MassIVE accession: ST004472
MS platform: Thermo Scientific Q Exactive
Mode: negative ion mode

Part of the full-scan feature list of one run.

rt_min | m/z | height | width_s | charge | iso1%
14.30 | 336.971 | 7.5e4 | 13 | - | -
14.30 | 239.968 | 6.8e4 | 13 | - | -
14.30 | 548.898 | 6.7e4 | 7 | - | -
14.30 | 396.857 | 6.7e4 | 13 | - | -
14.30 | 337.945 | 6.7e4 | 9 | - | -
14.30 | 116.978 | 6.3e4 | 20 | - | -
14.30 | 299.989 | 5.9e4 | 13 | - | -
14.30 | 508.886 | 5.4e4 | 6 | - | -
14.30 | 412.957 | 5.2e4 | 16 | - | -
14.30 | 590.831 | 5.2e4 | 9 | - | -
14.30 | 298.880 | 5.2e4 | 16 | - | -
14.30 | 130.060 | 5.1e4 | 115 | - | -
14.30 | 530.791 | 4.9e4 | 10 | - | -
14.30 | 356.903 | 4.8e4 | 13 | - | -
14.30 | 195.051 | 4.8e4 | 26 | - | -
14.30 | 356.922 | 4.4e4 | 11 | - | -
14.30 | 332.939 | 4.2e4 | 17 | - | -
14.30 | 292.827 | 4.1e4 | 27 | - | -
14.33 | 452.901 | 2.4e5 | 10 | - | -
14.33 | 238.994 | 1.7e5 | 17 | - | -
14.33 | 374.949 | 1.6e5 | 16 | - | -
14.33 | 314.980 | 1.4e5 | 17 | - | -
14.33 | 506.888 | 1.2e5 | 10 | - | -
14.33 | 290.935 | 1.1e5 | 17 | - | -
14.33 | 432.815 | 1.1e5 | 16 | - | -
14.33 | 134.943 | 1.1e5 | 16 | - | -
14.33 | 609.124 | 1.0e5 | 10 | - | -
14.33 | 448.846 | 8.6e4 | 13 | - | -
14.33 | 280.043 | 8.3e4 | 21 | - | -
14.33 | 143.970 | 8.2e4 | 16 | - | -
14.33 | 492.854 | 8.2e4 | 10 | - | -
14.33 | 336.836 | 7.3e4 | 18 | - | -
14.33 | 335.138 | 6.2e4 | 11 | - | -
14.33 | 590.813 | 6.1e4 | 11 | - | -
14.33 | 686.811 | 6.0e4 | 7 | - | -
14.33 | 396.838 | 6.0e4 | 18 | - | -
14.33 | 510.143 | 5.9e4 | 9 | - | -
14.33 | 258.945 | 5.2e4 | 13 | - | -
14.33 | 214.905 | 5.1e4 | 13 | - | -
14.33 | 549.102 | 4.6e4 | 11 | - | -
14.33 | 454.899 | 4.5e4 | 9 | - | -
14.33 | 454.880 | 4.3e4 | 10 | - | -
14.33 | 450.122 | 4.3e4 | 9 | - | -
14.35 | 192.957 | 2.9e5 | 23 | - | -
14.35 | 159.965 | 8.6e4 | 31 | - | -
14.35 | 336.817 | 5.6e4 | 30 | - | -
14.35 | 254.838 | 4.1e4 | 10 | - | -
14.38 | 238.859 | 9.1e4 | 21 | - | -
14.38 | 156.962 | 5.8e4 | 14 | - | -
14.38 | 252.039 | 4.3e4 | 24 | - | -
14.40 | 216.994 | 8.5e4 | 21 | - | -
14.40 | 97.977 | 4.4e4 | 9 | - | -
14.42 | 230.913 | 5.2e4 | 21 | - | -
14.42 | 95.986 | 4.3e4 | 31 | - | -
14.47 | 138.019 | 2.9e5 | 312 | - | -
14.47 | 77.015 | 1.3e5 | 10 | - | -
14.49 | 120.012 | 8.6e4 | 31 | - | -
14.54 | 155.065 | 1.9e5 | 14 | - | -
14.54 | 93.046 | 1.2e5 | 19 | - | -
14.54 | 106.041 | 6.0e4 | 24 | - | -
14.57 | 160.949 | 2.3e5 | 33 | - | -
14.59 | 110.072 | 7.8e4 | 19 | - | -
14.59 | 137.035 | 6.3e4 | 53 | - | -
14.59 | 117.955 | 4.4e4 | 30 | - | -
14.61 | 161.944 | 6.0e4 | 17 | - | -
14.61 | 192.018 | 4.4e4 | 20 | - | -
14.64 | 76.970 | 2.3e5 | 31 | - | -
14.64 | 162.940 | 1.7e5 | 17 | - | -
14.64 | 255.014 | 7.1e4 | 16 | - | -
14.64 | 271.998 | 5.3e4 | 27 | - | -
14.64 | 318.864 | 5.3e4 | 10 | - | -
14.66 | 136.891 | 2.4e5 | 19 | - | -
14.66 | 156.001 | 1.8e5 | 34 | - | -
14.66 | 270.003 | 1.5e5 | 26 | - | -
14.66 | 220.887 | 1.1e5 | 7 | - | -
14.66 | 96.969 | 9.8e4 | 46 | - | -
14.66 | 236.918 | 9.0e4 | 9 | - | -
14.66 | 248.072 | 4.6e4 | 14 | - | -
14.69 | 189.013 | 1.7e5 | 10 | - | -
14.69 | 278.929 | 1.1e5 | 9 | - | -
14.69 | 135.895 | 8.7e4 | 19 | - | -
14.69 | 203.028 | 7.7e4 | 9 | - | -
14.69 | 188.905 | 6.9e4 | 20 | - | -
14.69 | 137.892 | 4.4e4 | 19 | - | -
14.71 | 142.996 | 2.6e5 | 4 | - | -
14.71 | 220.944 | 1.7e5 | 7 | - | -
14.71 | 286.916 | 7.1e4 | 6 | - | -
14.71 | 204.913 | 6.8e4 | 6 | - | -
14.71 | 176.044 | 5.2e4 | 14 | - | -
14.71 | 126.859 | 4.9e4 | 19 | - | -
14.73 | 196.983 | 2.1e5 | 8 | - | -
14.73 | 77.015 | 1.5e5 | 16 | - | -
14.73 | 144.975 | 8.9e4 | 10 | - | -
14.73 | 360.932 | 5.8e4 | 7 | - | -
14.73 | 336.971 | 4.4e4 | 7 | - | -
14.76 | 262.955 | 4.4e5 | 8 | - | -
14.76 | 114.934 | 2.6e5 | 7 | - | -
14.76 | 195.906 | 1.8e5 | 11 | - | -
14.76 | 159.939 | 1.7e5 | 4 | - | -
14.76 | 132.923 | 1.6e5 | 7 | - | -
14.76 | 95.980 | 1.5e5 | 26 | - | -
14.76 | 118.927 | 1.3e5 | 6 | - | -
14.76 | 100.985 | 1.1e5 | 11 | - | -
14.76 | 384.951 | 1.1e5 | 7 | - | -
14.76 | 162.960 | 1.0e5 | 7 | - | -
14.76 | 302.947 | 1.0e5 | 8 | - | -
14.76 | 99.038 | 8.7e4 | 28 | - | -
14.76 | 156.944 | 8.5e4 | 4 | - | -
14.76 | 272.883 | 7.5e4 | 9 | - | -
14.76 | 365.051 | 7.4e4 | 26 | - | -
14.76 | 256.995 | 7.1e4 | 10 | - | -
14.76 | 368.919 | 5.9e4 | 6 | - | -
14.76 | 450.922 | 4.7e4 | 6 | - | -
14.76 | 264.953 | 4.6e4 | 6 | - | -
14.76 | 442.935 | 4.3e4 | 6 | - | -
14.76 | 138.970 | 4.2e4 | 20 | - | -
14.78 | 278.986 | 4.4e5 | 11 | - | -
14.78 | 344.958 | 3.1e5 | 8 | - | -
14.78 | 232.979 | 3.0e5 | 6 | - | -
14.78 | 270.942 | 1.6e5 | 7 | - | -
14.78 | 100.010 | 1.4e5 | 8 | - | -
14.78 | 235.953 | 1.4e5 | 4 | - | -
14.78 | 294.000 | 9.6e4 | 4 | - | -
14.78 | 310.935 | 7.9e4 | 6 | - | -
14.78 | 548.956 | 6.2e4 | 7 | - | -
14.78 | 300.991 | 6.2e4 | 8 | - | -
14.78 | 466.953 | 5.8e4 | 8 | - | -
14.78 | 213.186 | 5.2e4 | 41 | - | -
14.78 | 392.938 | 5.0e4 | 7 | - | -
14.78 | 257.015 | 4.8e4 | 7 | - | -
14.78 | 283.023 | 4.5e4 | 7 | - | -
14.80 | 224.165 | 4.1e5 | 8 | 1 | 15
14.80 | 426.961 | 2.1e5 | 8 | - | -
14.80 | 235.181 | 1.2e5 | 7 | - | -
14.80 | 258.047 | 7.8e4 | 11 | - | -
14.80 | 101.010 | 5.6e4 | 12 | - | -
14.83 | 166.983 | 3.9e5 | 10 | - | -
14.83 | 516.951 | 2.9e5 | 8 | - | -
14.83 | 434.948 | 2.6e5 | 8 | - | -
14.83 | 352.945 | 2.4e5 | 10 | - | -
14.83 | 590.967 | 2.3e5 | 14 | - | -
14.83 | 258.986 | 2.1e5 | 8 | - | -
14.83 | 318.068 | 1.6e5 | 8 | - | -
14.83 | 137.027 | 1.5e5 | 14 | - | -
14.83 | 245.097 | 1.5e5 | 6 | - | -
14.83 | 227.005 | 1.4e5 | 11 | - | -
14.83 | 395.174 | 1.3e5 | 7 | - | -
14.83 | 340.050 | 8.9e4 | 10 | - | -
14.83 | 556.943 | 8.4e4 | 10 | - | -
14.83 | 212.090 | 7.8e4 | 16 | - | -
14.83 | 568.985 | 7.2e4 | 8 | - | -
14.85 | 180.037 | 4.2e5 | 14 | - | -
14.85 | 442.992 | 3.6e5 | 11 | - | -
14.85 | 197.048 | 2.7e5 | 11 | - | -
14.85 | 265.075 | 2.5e5 | 12 | - | -
14.85 | 352.213 | 1.8e5 | 10 | - | -
14.85 | 180.932 | 1.5e5 | 11 | - | -
14.85 | 101.006 | 1.4e5 | 10 | - | -
14.85 | 425.004 | 1.4e5 | 10 | - | -
14.85 | 638.946 | 1.3e5 | 8 | - | -
14.85 | 282.057 | 1.2e5 | 8 | - | -
14.85 | 183.013 | 1.2e5 | 16 | - | -
14.85 | 313.171 | 1.1e5 | 10 | - | -
14.85 | 836.976 | 9.4e4 | 11 | - | -
14.85 | 432.047 | 8.5e4 | 4 | - | -
14.85 | 856.942 | 8.3e4 | 11 | - | -
14.85 | 346.011 | 6.6e4 | 10 | - | -
14.87 | 598.954 | 4.7e5 | 12 | 1 | 26
14.87 | 545.972 | 4.5e5 | 16 | 2 | 33
14.87 | 658.975 | 4.1e5 | 20 | - | -
14.87 | 201.020 | 3.0e5 | 11 | - | -
14.87 | 508.964 | 2.1e5 | 12 | - | -
14.87 | 524.966 | 2.1e5 | 7 | - | -
14.87 | 813.014 | 1.9e5 | 6 | - | -
14.87 | 267.090 | 1.6e5 | 14 | - | -
14.87 | 802.952 | 1.5e5 | 7 | - | -
14.87 | 375.178 | 1.4e5 | 10 | - | -
14.87 | 639.956 | 1.4e5 | 10 | - | -
14.87 | 381.009 | 1.4e5 | 19 | - | -
14.87 | 322.995 | 1.3e5 | 14 | - | -
14.87 | 156.998 | 1.3e5 | 14 | - | -
14.87 | 283.028 | 1.2e5 | 19 | - | -
14.87 | 168.066 | 1.1e5 | 10 | - | -
14.87 | 181.088 | 9.4e4 | 10 | - | -
14.87 | 292.011 | 9.4e4 | 10 | - | -
14.90 | 731.012 | 3.0e5 | 17 | - | -
14.90 | 672.970 | 2.6e5 | 10 | - | -
14.90 | 343.001 | 2.5e5 | 15 | - | -
14.90 | 494.994 | 2.0e5 | 13 | - | -
14.90 | 299.006 | 1.9e5 | 18 | - | -
14.90 | 463.012 | 1.6e5 | 12 | - | -
14.90 | 681.960 | 1.5e5 | 7 | - | -
14.90 | 494.969 | 1.4e5 | 11 | - | -
14.90 | 463.969 | 1.4e5 | 10 | - | -
14.90 | 198.074 | 1.3e5 | 8 | - | -
14.90 | 364.978 | 1.3e5 | 7 | - | -
14.90 | 374.013 | 1.2e5 | 13 | - | -
14.90 | 446.063 | 1.2e5 | 8 | - | -
14.90 | 222.982 | 1.0e5 | 26 | - | -
14.90 | 554.990 | 6.4e4 | 11 | - | -
14.90 | 97.026 | 5.5e4 | 10 | - | -
14.90 | 918.978 | 4.9e4 | 8 | - | -
14.92 | 504.970 | 2.9e5 | 11 | - | -
14.92 | 740.978 | 2.5e5 | 19 | 1 | 25
14.92 | 225.994 | 1.9e5 | 12 | - | -
14.92 | 345.219 | 1.5e5 | 24 | - | -
14.92 | 99.037 | 7.9e4 | 18 | - | -
14.92 | 804.462 | 7.8e4 | 10 | - | -
14.92 | 513.487 | 5.5e4 | 12 | - | -
14.94 | 754.974 | 2.2e5 | 15 | - | -
14.94 | 587.475 | 1.8e5 | 7 | - | -
14.94 | 350.044 | 1.5e5 | 14 | - | -
14.94 | 636.492 | 1.5e5 | 8 | - | -
14.94 | 664.983 | 1.3e5 | 6 | - | -
14.96 | 606.970 | 2.9e5 | 10 | - | -
14.96 | 904.984 | 2.1e5 | 15 | - | -
14.96 | 344.810 | 2.0e5 | 19 | - | -
14.96 | 524.995 | 1.7e5 | 17 | - | -
14.96 | 720.949 | 1.6e5 | 12 | - | -
14.96 | 322.000 | 1.5e5 | 9 | - | -
14.96 | 331.000 | 1.5e5 | 13 | - | -
14.96 | 833.985 | 1.3e5 | 11 | - | -
14.96 | 628.979 | 1.2e5 | 8 | - | -
14.96 | 763.963 | 7.0e4 | 8 | - | -
14.99 | 803.962 | 3.5e5 | 6 | - | -
14.99 | 141.196 | 2.3e5 | 8 | - | -
14.99 | 721.958 | 2.2e5 | 9 | - | -
14.99 | 576.972 | 2.0e5 | 14 | - | -
14.99 | 595.490 | 1.9e5 | 13 | - | -
14.99 | 884.954 | 1.7e5 | 8 | - | -
14.99 | 676.993 | 1.7e5 | 5 | - | -
14.99 | 507.007 | 1.4e5 | 11 | - | -
14.99 | 845.465 | 1.4e5 | 13 | - | -
14.99 | 263.149 | 6.9e4 | 18 | - | -
15.01 | 512.986 | 4.0e5 | 17 | - | -
15.01 | 82.003 | 3.5e5 | 4 | - | -
15.01 | 118.969 | 3.4e5 | 34 | - | -
15.01 | 157.011 | 3.2e5 | 6 | - | -
15.01 | 822.981 | 2.9e5 | 15 | - | -
15.01 | 576.998 | 2.8e5 | 11 | - | -
15.01 | 280.978 | 2.6e5 | 11 | - | -
15.01 | 662.999 | 1.9e5 | 4 | - | -
15.01 | 115.076 | 1.7e5 | 8 | - | -
15.01 | 927.467 | 1.6e5 | 4 | - | -
15.01 | 915.987 | 1.5e5 | 13 | - | -
15.01 | 125.993 | 8.6e4 | 12 | - | -
15.01 | 248.997 | 7.5e4 | 13 | - | -
15.01 | 874.986 | 7.2e4 | 10 | - | -
15.02 | 628.477 | 2.8e5 | 5 | - | -
15.02 | 792.482 | 2.5e5 | 16 | - | -
15.02 | 390.000 | 2.4e5 | 3 | - | -
15.02 | 874.486 | 2.3e5 | 7 | - | -
15.02 | 471.008 | 2.1e5 | 9 | - | -
15.02 | 262.877 | 1.6e5 | 17 | - | -
15.02 | 344.812 | 1.5e5 | 9 | - | -
15.02 | 633.978 | 1.4e5 | 9 | - | -
15.02 | 113.993 | 1.3e5 | 9 | - | -
15.02 | 623.982 | 8.9e4 | 8 | - | -
15.02 | 938.944 | 6.7e4 | 7 | - | -
15.02 | 305.099 | 6.4e4 | 5 | - | -
15.03 | 604.515 | 4.1e5 | 5 | - | -
15.03 | 860.994 | 3.9e5 | 23 | - | -
15.03 | 823.007 | 3.8e5 | 24 | - | -
15.03 | 635.991 | 3.3e5 | 15 | - | -
15.03 | 863.005 | 3.1e5 | 2 | - | -
15.03 | 885.964 | 2.7e5 | 6 | 2 | 66
15.03 | 688.973 | 2.1e5 | 12 | - | -
15.03 | 717.018 | 2.0e5 | 13 | - | -
15.03 | 224.999 | 1.9e5 | 21 | - | -
15.03 | 845.966 | 1.7e5 | 13 | - | -
15.03 | 412.992 | 1.7e5 | 4 | - | -
15.03 | 968.467 | 1.5e5 | 7 | - | -
15.04 | 144.024 | 4.5e5 | 40 | - | -
15.04 | 710.479 | 3.4e5 | 11 | - | -
15.04 | 87.045 | 8.1e4 | 16 | - | -
15.04 | 710.981 | 7.6e4 | 12 | - | -
15.04 | 432.047 | 6.3e4 | 6 | - | -
15.05 | 647.971 | 2.2e5 | 4 | - | -
15.05 | 751.983 | 1.4e5 | 8 | - | -
15.05 | 586.998 | 6.9e4 | 7 | - | -
15.06 | 128.004 | 3.2e5 | 19 | - | -
15.06 | 82.003 | 2.9e5 | 5 | - | -
15.07 | 594.989 | 4.6e5 | 15 | - | -
15.07 | 141.068 | 4.0e5 | 15 | - | -
15.07 | 955.986 | 4.0e5 | 11 | - | -
15.07 | 833.484 | 3.2e5 | 11 | - | -
15.07 | 616.997 | 2.7e5 | 7 | - | -
15.07 | 967.966 | 1.7e5 | 15 | - | -
15.07 | 141.124 | 1.6e5 | 9 | - | -
15.07 | 141.055 | 1.2e5 | 24 | - | -
15.07 | 223.916 | 8.4e4 | 15 | - | -
15.08 | 140.992 | 4.6e5 | 3 | - | -
15.08 | 203.032 | 1.4e5 | 18 | - | -
15.08 | 715.653 | 1.3e5 | 8 | - | -
15.08 | 140.975 | 1.2e5 | 7 | - | -
15.08 | 340.990 | 6.4e4 | 3 | - | -
15.08 | 364.979 | 6.3e4 | 4 | - | -
15.09 | 914.984 | 4.2e5 | 12 | - | -
15.09 | 224.130 | 8.8e4 | 18 | - | -
15.09 | 715.981 | 7.9e4 | 3 | - | -
15.09 | 826.515 | 5.7e4 | 4 | - | -
15.09 | 74.024 | 5.4e4 | 6 | - | -
15.09 | 703.011 | 3.0e5 | 4 | - | -
15.09 | 619.019 | 2.8e5 | 8 | - | -
15.09 | 676.992 | 1.7e5 | 2 | - | -
15.09 | 919.997 | 1.7e5 | 6 | - | -
15.09 | 792.983 | 1.6e5 | 7 | - | -
15.09 | 141.045 | 1.5e5 | 7 | - | -
15.09 | 469.708 | 7.2e4 | 8 | - | -
15.09 | 101.006 | 6.6e4 | 5 | - | -
15.10 | 124.001 | 3.9e5 | 34 | - | -
15.11 | 710.480 | 3.4e5 | 7 | - | -
15.11 | 554.489 | 2.0e5 | 8 | - | -
15.11 | 140.008 | 1.7e5 | 8 | - | -
15.11 | 534.994 | 1.6e5 | 8 | - | -
15.11 | 183.013 | 8.7e4 | 8 | - | -
15.11 | 608.989 | 8.1e4 | 6 | - | -
15.11 | 223.069 | 5.1e4 | 4 | - | -
15.12 | 374.013 | 1.8e5 | 3 | - | -
15.12 | 646.519 | 7.3e4 | 8 | - | -
15.12 | 839.545 | 5.9e4 | 4 | - | -
15.13 | 563.513 | 5.9e4 | 3 | - | -
15.14 | 563.012 | 4.2e5 | 7 | - | -
15.14 | 908.018 | 1.8e5 | 12 | - | -
15.14 | 138.019 | 1.6e5 | 3 | - | -
15.14 | 956.988 | 6.4e4 | 11 | - | -
15.15 | 82.003 | 2.5e5 | 3 | - | -
15.16 | 699.000 | 4.6e5 | 6 | - | -
15.16 | 155.032 | 2.6e5 | 8 | - | -
15.16 | 755.993 | 2.1e5 | 2 | - | -
15.16 | 92.034 | 5.4e4 | 5 | - | -
15.17 | 955.986 | 3.6e5 | 6 | 2 | 58
15.17 | 833.483 | 1.9e5 | 7 | - | -
15.17 | 305.857 | 1.9e5 | 17 | - | -
15.17 | 880.547 | 1.7e5 | 3 | - | -
15.17 | 962.549 | 1.6e5 | 8 | - | -
15.17 | 803.961 | 8.9e4 | 6 | - | -
15.17 | 381.009 | 8.0e4 | 7 | - | -
15.17 | 180.932 | 7.0e4 | 6 | - | -
15.18 | 785.014 | 4.5e5 | 15 | - | -
15.18 | 659.001 | 3.4e5 | 12 | - | -
15.18 | 878.998 | 3.1e5 | 8 | - | -
15.18 | 921.047 | 2.9e5 | 7 | - | -
15.18 | 728.522 | 2.3e5 | 5 | - | -
15.18 | 444.984 | 2.0e5 | 10 | - | -
15.18 | 621.997 | 8.3e4 | 6 | - | -
15.19 | 944.507 | 4.6e5 | 4 | - | -
15.19 | 633.538 | 3.1e5 | 15 | - | -
15.19 | 915.486 | 2.2e5 | 7 | - | -
15.19 | 166.983 | 2.0e5 | 3 | - | -
15.19 | 209.999 | 1.8e5 | 7 | - | -
15.19 | 800.049 | 8.8e4 | 9 | - | -
15.20 | 741.004 | 3.8e5 | 16 | - | -
15.20 | 362.981 | 3.0e5 | 10 | - | -
15.20 | 863.006 | 2.8e5 | 6 | - | -
15.20 | 987.012 | 2.6e5 | 5 | - | -
15.20 | 140.985 | 2.4e5 | 9 | - | -
15.20 | 511.026 | 2.4e5 | 5 | - | -
15.20 | 226.027 | 2.0e5 | 6 | - | -
15.20 | 810.524 | 1.9e5 | 4 | - | -
15.20 | 785.515 | 1.9e5 | 2 | - | -
15.20 | 563.515 | 1.5e5 | 4 | - | -
15.21 | 810.024 | 4.6e5 | 10 | - | -
15.21 | 839.044 | 4.3e5 | 12 | - | -
15.21 | 292.011 | 2.0e5 | 7 | - | -
15.21 | 757.542 | 8.6e4 | 6 | - | -
15.21 | 282.975 | 8.4e4 | 5 | - | -
15.21 | 745.012 | 8.1e4 | 6 | - | -
15.21 | 123.048 | 6.3e4 | 8 | - | -
15.22 | 687.020 | 3.9e5 | 21 | - | -
15.22 | 662.008 | 3.1e5 | 3 | - | -
15.22 | 892.527 | 1.7e5 | 6 | - | -
15.22 | 885.963 | 1.5e5 | 4 | - | -
15.22 | 754.973 | 8.5e4 | 6 | - | -
15.22 | 895.016 | 5.4e4 | 4 | - | -
15.23 | 149.055 | 1.2e5 | 3 | - | -
15.23 | 223.916 | 8.6e4 | 19 | - | -
15.23 | 97.026 | 5.8e4 | 6 | - | -
15.24 | 308.030 | 4.0e5 | 22 | - | -
15.24 | 115.040 | 2.4e5 | 3 | - | -
15.25 | 158.939 | 2.2e5 | 11 | - | -
15.25 | 306.198 | 2.0e5 | 25 | - | -
15.25 | 100.010 | 1.7e5 | 4 | - | -
15.25 | 304.945 | 7.1e4 | 9 | - | -
15.27 | 785.514 | 2.0e5 | 4 | - | -
15.27 | 97.026 | 7.4e4 | 4 | - | -
15.27 | 119.035 | 6.7e4 | 4 | - | -
15.27 | 125.993 | 5.4e4 | 4 | - | -
15.28 | 985.508 | 3.2e5 | 6 | - | -
15.28 | 718.045 | 2.8e5 | 4 | - | -
15.28 | 646.019 | 2.8e5 | 3 | - | -
15.28 | 141.048 | 2.5e5 | 11 | - | -
15.28 | 605.017 | 2.2e5 | 2 | - | -
15.28 | 839.546 | 1.9e5 | 3 | - | -
15.28 | 728.521 | 1.7e5 | 5 | - | -
15.29 | 933.027 | 4.3e5 | 9 | - | -
15.29 | 140.992 | 4.1e5 | 8 | - | -
15.29 | 662.009 | 3.7e5 | 3 | - | -
15.29 | 554.039 | 3.4e5 | 16 | - | -
15.29 | 632.523 | 2.7e5 | 20 | - | -
